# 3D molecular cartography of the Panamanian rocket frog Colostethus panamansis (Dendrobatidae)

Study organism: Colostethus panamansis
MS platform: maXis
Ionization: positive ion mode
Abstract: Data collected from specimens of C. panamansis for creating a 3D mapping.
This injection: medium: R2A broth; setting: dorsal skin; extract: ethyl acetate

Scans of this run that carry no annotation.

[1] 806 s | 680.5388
**tall (>30%)** 664.5482 663.5455 607.4796 552.4124 551.4069 496.3398 495.3384
**medium (5-30%)** 609.4771 608.4791 553.4266 497.3423 440.2684 439.2685 383.1987

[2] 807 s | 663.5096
**tall (>30%)** 607.4808 551.4090 495.3414 439.2738
**medium (5-30%)** 608.4920 552.3997 523.5556 497.3459 496.3437 469.2662 440.2731 383.2031 300.0408 231.1650

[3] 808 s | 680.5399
**tall (>30%)** 663.5575 608.4809 607.4838 552.4219 551.4169 495.3435
**medium (5-30%)** 664.5634 609.4733 553.4178 497.3415 496.3461 440.2799 439.2701 383.2022

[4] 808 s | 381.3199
**tall (>30%)** 336.2770 291.2111 234.1453
**medium (5-30%)** 337.2745 323.2165 295.2476 293.2254 292.2155 279.2195 236.1610 206.1436 180.1318 175.0326 126.1005

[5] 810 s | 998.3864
**tall (>30%)** 429.1501 371.1550 359.0826 356.1220 355.1225
**medium (5-30%)** 445.1852 431.1438 430.1501 373.1472 372.1562 357.1200 299.1071 223.0938 167.0792

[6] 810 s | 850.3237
**tall (>30%)** 371.1555 359.0818 356.1220 355.1242 299.1067 223.0961
**medium (5-30%)** 445.1931 429.1545 373.1353 360.0803 357.1199 297.1239 285.0556 281.0865

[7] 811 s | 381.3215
**tall (>30%)** 336.2806 291.2120 234.1454
**medium (5-30%)** 337.2826 279.2090 264.2171 237.1713 236.1706 235.1438 225.1969 180.1237 178.1082 175.0611 121.0782

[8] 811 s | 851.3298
**tall (>30%)** 359.0823 356.1205 355.1204 299.1074
**medium (5-30%)** 431.1509 430.1411 429.1430 373.1420 371.1530 360.0826 357.1208 300.1061 285.0529 223.1021

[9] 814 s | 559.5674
**tall (>30%)** 557.5214 430.3878 340.2945 322.2812 309.2015 297.1732 269.0957 209.2255 181.1147 175.0630 174.0177 158.0659 132.0882 95.0998

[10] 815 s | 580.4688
**tall (>30%)** 537.6024 512.2471 380.2931 337.1096 263.0529 217.1395 209.1480 175.0700 105.0820
**medium (5-30%)** 543.4684 405.2202 281.3391 280.3465 237.9566

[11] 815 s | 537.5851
**tall (>30%)** 282.3188
**medium (5-30%)** 372.2872 300.3386 299.3435 286.0885 283.3229 283.0724 281.3323 248.0143 233.0795 204.1799 175.0615
**short (<5%)** 217.1342 149.0797

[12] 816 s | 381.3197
**tall (>30%)** 337.2882 336.2779 322.2589 291.2148 236.1630 234.1465 195.1270 180.1304 178.1101 126.1098
**medium (5-30%)** 335.2267 279.2216 235.1572 175.0535

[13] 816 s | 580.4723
**tall (>30%)** 578.6484 578.5859 391.2046 380.2869 365.2507 365.1768 323.1989 310.3587 305.1506 296.3063 282.3191 253.1290 235.1622 175.0603

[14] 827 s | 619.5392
**tall (>30%)** 558.0998 540.0908 175.0590
**medium (5-30%)** 560.6061 478.0631 475.4436 417.0379 394.0310 379.3425 353.0002 352.0147 289.9797 211.1171 137.0762

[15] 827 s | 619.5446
**tall (>30%)** 559.6017 558.0961 540.0806 478.0540 475.4513 456.0344 379.3393 288.9664 176.0320 175.0612 126.0110
**medium (5-30%)** 476.0457 416.0313 331.1439

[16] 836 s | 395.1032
**tall (>30%)** 175.0576
**medium (5-30%)** 359.1003 347.2330 336.2826 335.2161 325.1650 291.2130 264.2158 237.1432 219.0582 210.9897 209.0539 177.0574 145.9924

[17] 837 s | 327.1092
**tall (>30%)** 175.0599
**medium (5-30%)** 325.2643 325.2330 301.1448 283.2243 282.2081 256.1632 255.1508 225.0930 216.1805 194.0739 187.1420 184.1132 176.0859

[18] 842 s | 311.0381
**tall (>30%)** 175.0587
**medium (5-30%)** 309.2010 275.1370 268.3232 266.1802 264.1607 252.1541 251.1306 185.0438 179.1218 176.0650 169.1026 156.1254 131.0278

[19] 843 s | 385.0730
**tall (>30%)** 175.0585
**medium (5-30%)** 324.3706 313.1454 295.1993 294.1301 248.0289 244.1063 208.1235 193.0861 186.0828 176.0608 156.8983 133.0051 123.0795

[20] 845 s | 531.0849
**tall (>30%)** 175.0587
**medium (5-30%)** 529.5389 327.1281 248.0294 176.0589
**short (<5%)** 529.4415 489.3190 395.1250 311.0602 193.0685 191.0537 191.0298 181.0492 131.0255

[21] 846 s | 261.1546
**tall (>30%)** 259.2556 259.1456 221.1637 206.1478 205.1662 204.1387 187.1333 186.1172 178.1238 162.1199 142.0835 139.0994 134.0019 128.0846

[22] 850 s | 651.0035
**tall (>30%)** 311.0533 175.0589
**medium (5-30%)** 226.9840 176.0592 158.9884
**short (<5%)** 648.5801 648.1935 647.6043 447.0428 312.0596 248.0246 243.0586 193.0707 177.0624

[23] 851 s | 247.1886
**tall (>30%)** 124.1051
**medium (5-30%)** 206.1576 189.1364 164.1429 163.1219 149.1111 148.1079 107.0768
**short (<5%)** 204.2022 202.1579 202.1087 190.1443 146.1060 123.1218

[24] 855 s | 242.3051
**tall (>30%)** 175.0601
**medium (5-30%)** 240.1567 226.1714 202.1467 198.1589 185.0835 173.1303 168.1092 167.1053 160.1290 141.0859 137.1028 123.1003 119.1034

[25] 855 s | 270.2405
**tall (>30%)** 225.1917 168.1264
**medium (5-30%)** 230.1678 226.1923 208.1770 207.1786 189.1377 179.1460 169.1316 167.1405 148.1092 140.1262 126.1069 97.0807

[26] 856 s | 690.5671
**tall (>30%)** 550.5695 549.5656
**medium (5-30%)** 551.5789 313.3207 311.3007 280.3024 237.2546 175.0587
**short (<5%)** 552.5693 239.2705 238.2601 219.2393 135.1337 109.1161

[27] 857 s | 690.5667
**tall (>30%)** 550.5667 549.5649
**medium (5-30%)** 551.5745 311.2983 280.3063 239.2714 237.2529 175.0573
**short (<5%)** 552.5832 313.3189 281.3032 219.2429 135.1357 123.1315

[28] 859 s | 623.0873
**tall (>30%)** 540.0826 478.0567
**medium (5-30%)** 558.0933 542.0920 541.0933 476.0615 458.0435 456.0513 416.0302 414.0328 396.0260 394.0267 352.0154 332.0010

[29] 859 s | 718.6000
**tall (>30%)** 578.5986 577.6005 576.5880 575.5868
**medium (5-30%)** 579.6229 339.3351 280.3003 265.2883 237.2505
**short (<5%)** 579.5851 309.3406 175.0643 165.1881 135.1373

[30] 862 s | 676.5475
**tall (>30%)** 536.5526 535.5480
**medium (5-30%)** 538.5573 537.5578 299.2968 280.3011 225.2505 219.2425 191.0354 135.1360 121.1181 95.0993
**short (<5%)** 213.1142 164.0390
